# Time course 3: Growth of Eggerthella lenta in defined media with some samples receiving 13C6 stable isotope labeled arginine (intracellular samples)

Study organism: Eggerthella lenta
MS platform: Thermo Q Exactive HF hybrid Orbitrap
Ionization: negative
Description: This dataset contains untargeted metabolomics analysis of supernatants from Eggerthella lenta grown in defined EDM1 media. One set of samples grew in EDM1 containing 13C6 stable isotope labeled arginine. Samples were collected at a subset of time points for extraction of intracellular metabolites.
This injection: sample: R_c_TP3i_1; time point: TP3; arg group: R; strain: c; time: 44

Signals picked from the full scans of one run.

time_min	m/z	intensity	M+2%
9.64	390.9008	2.0e4	-
9.64	91.0002	1.9e4	-
9.64	194.9956	1.6e4	-
9.65	237.8977	4.9e4	-
9.65	61.9971	3.1e4	-
9.66	192.9289	1.4e5	-
9.66	348.8434	3.2e4	-
9.66	92.9290	2.2e4	-
9.66	148.9390	1.7e4	-
9.66	113.0075	1.3e4	-
9.66	448.8158	1.1e4	-
9.67	146.9236	1.1e5	-
9.67	90.9336	6.6e4	-
9.67	446.8208	3.4e4	-
9.67	468.8027	1.9e4	-
9.67	194.9978	1.2e4	-
9.69	198.8946	5.0e4	-
9.69	154.9050	3.1e4	-
9.69	318.8537	2.1e4	-
9.69	298.8673	1.8e4	-
9.69	370.8253	1.6e4	-
9.69	350.8390	1.3e4	-
9.69	250.8664	1.3e4	-
9.70	179.8922	4.5e4	-
9.70	266.8824	2.4e4	-
9.70	156.9004	1.2e4	-
9.71	148.9188	4.1e4	-
9.71	296.8718	3.7e4	-
9.71	92.9290	2.6e4	-
9.71	200.8903	2.1e4	-
9.71	231.8633	1.7e4	-
9.71	136.8631	1.6e4	-
9.71	299.9192	1.3e4	-
9.73	132.8679	4.1e4	-
9.73	357.0435	2.0e4	-
9.76	91.0201	5.0e4	-
9.76	96.9877	4.9e4	-
9.76	199.8928	1.6e4	-
9.76	566.7795	1.4e4	-
9.78	96.9603	1.6e5	-
9.78	91.0064	4.0e4	-
9.78	532.8422	2.4e4	-
9.78	414.8311	2.1e4	-
9.78	259.8586	2.1e4	-
9.78	249.9223	1.5e4	-
9.78	268.8779	1.4e4	-
9.78	63.9926	1.2e4	-
9.78	297.8697	1.2e4	-
9.78	447.8180	1.2e4	-
9.79	296.8201	2.5e4	-
9.79	195.9058	1.8e4	-
9.79	456.8469	1.6e4	-
9.80	118.0510	1.3e5	-
9.80	134.8947	9.9e4	-
9.80	91.9315	1.2e4	-
9.82	130.0510	1.5e5	-
9.82	116.9209	1.3e5	-
9.82	193.9268	3.9e4	-
9.82	112.9373	2.0e4	-
9.83	164.9571	1.4e5	-
9.83	181.9473	5.4e4	-
9.83	149.9369	3.8e4	-
9.83	61.9795	3.1e4	-
9.83	153.8686	2.9e4	-
9.83	116.9050	2.0e4	-
9.83	129.9758	1.8e4	-
9.83	466.8021	1.5e4	-
9.83	436.8130	1.4e4	-
9.83	236.8876	1.1e4	-
9.84	336.8877	6.3e4	-
9.84	316.8536	4.0e4	-
9.84	294.8716	3.7e4	-
9.84	284.9160	3.7e4	-
9.84	232.9445	2.5e4	-
9.84	368.8251	1.4e4	-
9.86	134.8651	2.7e4	-
9.86	154.9283	1.3e4	-
9.87	130.0509	1.4e5	-
9.87	248.9220	9.8e4	-
9.87	264.8821	2.2e4	-
9.88	606.0755	4.2e4	-
9.88	61.9796	2.8e4	-
9.88	113.0083	1.2e4	-
9.89	478.9353	1.2e4	-
9.91	260.9986	8.7e4	-
9.91	120.0124	8.2e4	-
9.91	338.9420	7.9e4	-
9.91	358.9760	7.2e4	-
9.91	456.9536	4.9e4	-
9.91	151.9845	2.1e4	-
9.91	340.9416	2.0e4	-
9.92	212.0193	1.5e4	-
9.93	336.9841	1.3e5	-
9.93	101.9338	9.4e4	-
9.93	188.9417	6.6e4	-
9.93	231.8675	3.7e4	-
9.93	129.9363	3.1e4	-
9.93	358.9654	2.7e4	-
9.93	595.0362	2.3e4	-
9.93	214.8595	2.2e4	-
9.93	135.8948	2.0e4	-
9.93	231.9997	2.0e4	-
9.93	189.9403	1.8e4	-
9.93	249.9424	1.5e4	-
9.93	144.8914	1.4e4	-
9.93	230.9407	1.4e4	-
9.94	260.8396	1.3e5	-
9.94	196.9314	1.2e5	-
9.94	97.9595	6.9e4	-
9.94	197.8855	6.6e4	-
9.94	276.8424	6.2e4	-
9.94	257.8453	5.6e4	-
9.94	336.8590	4.0e4	-
9.94	102.9320	2.3e4	-
9.94	174.9375	2.2e4	-
9.94	162.9312	1.4e4	-
9.96	179.8826	1.6e5	-
9.96	261.8359	8.7e4	-
9.96	294.8623	6.2e4	-
9.96	164.9476	2.7e4	-
9.96	193.8983	1.7e4	-
9.96	320.8276	1.3e4	-
9.97	111.0200	1.5e5	-
9.97	134.8947	1.3e5	-
9.97	216.8538	1.2e5	-
9.97	216.9188	1.1e5	-
9.97	160.9356	4.8e4	-
9.97	98.9392	4.5e4	-
9.97	218.9052	4.2e4	-
9.97	136.8916	4.1e4	-
9.97	142.9290	4.0e4	-
9.97	119.0350	3.8e4	-
9.97	153.8686	3.8e4	-
9.97	296.8202	3.1e4	-
9.97	314.8866	3.0e4	-
9.97	215.8688	2.9e4	-
9.97	336.8687	2.8e4	-
9.97	217.8540	2.8e4	-
9.97	231.8697	2.7e4	-
9.97	155.8656	2.5e4	-
9.97	185.9475	2.4e4	-
9.97	316.8442	2.4e4	-
9.97	157.9312	2.1e4	-
9.97	116.9518	1.8e4	-
9.97	98.9491	1.7e4	-
9.97	276.8518	1.6e4	-
9.97	117.0431	1.5e4	-
9.97	215.0101	1.4e4	-
9.97	199.8512	1.4e4	-
9.97	143.9520	1.4e4	-
9.97	346.8241	1.3e4	-
9.97	128.0628	1.3e4	-
9.97	189.9458	1.3e4	-
9.97	116.0126	1.2e4	-
9.98	161.9137	1.4e5	-
9.98	314.8959	5.8e4	-
9.98	91.0189	4.2e4	-
9.98	336.8783	2.2e4	-
9.98	231.9934	2.2e4	-
9.98	79.9574	2.0e4	-
9.98	115.9428	1.8e4	-
9.98	412.8717	1.3e4	-
9.98	346.8336	1.3e4	-
9.99	96.9864	2.7e4	-
9.99	212.1297	1.2e4	-
10.00	116.9209	1.5e5	-
10.00	118.0510	1.4e5	-
10.00	194.9059	1.1e5	-
10.00	116.0717	9.0e4	-
10.00	181.9378	6.3e4	-
10.00	213.8799	5.1e4	-
10.00	189.9317	2.3e4	-
10.00	162.9139	1.6e4	-
10.00	238.9011	1.3e4	-
10.02	115.8979	2.4e4	-
10.02	91.0074	1.8e4	-
10.05	210.9501	1.7e4	-
10.06	145.9417	1.3e4	-
10.07	116.9523	1.6e4	-
10.10	78.9591	1.7e5	-
10.10	216.9285	1.1e5	-
10.10	145.9237	9.4e4	-
10.10	311.0017	5.8e4	-
10.10	198.8948	2.5e4	-
10.10	412.8840	2.3e4	-
10.10	294.8715	2.2e4	-
10.10	177.9032	2.1e4	-
10.10	112.9639	1.3e4	-
10.10	154.9050	1.2e4	-
10.10	444.8205	1.2e4	-
10.11	434.8654	1.3e4	-
10.11	238.9128	1.2e4	-
10.12	314.9058	5.8e4	-
10.12	181.9473	5.0e4	-
10.12	284.9161	3.0e4	-
10.12	336.8879	2.8e4	-
10.12	116.9053	2.0e4	-
10.12	262.9215	1.2e4	-
10.12	236.8876	1.2e4	-
10.14	158.9786	1.6e5	-
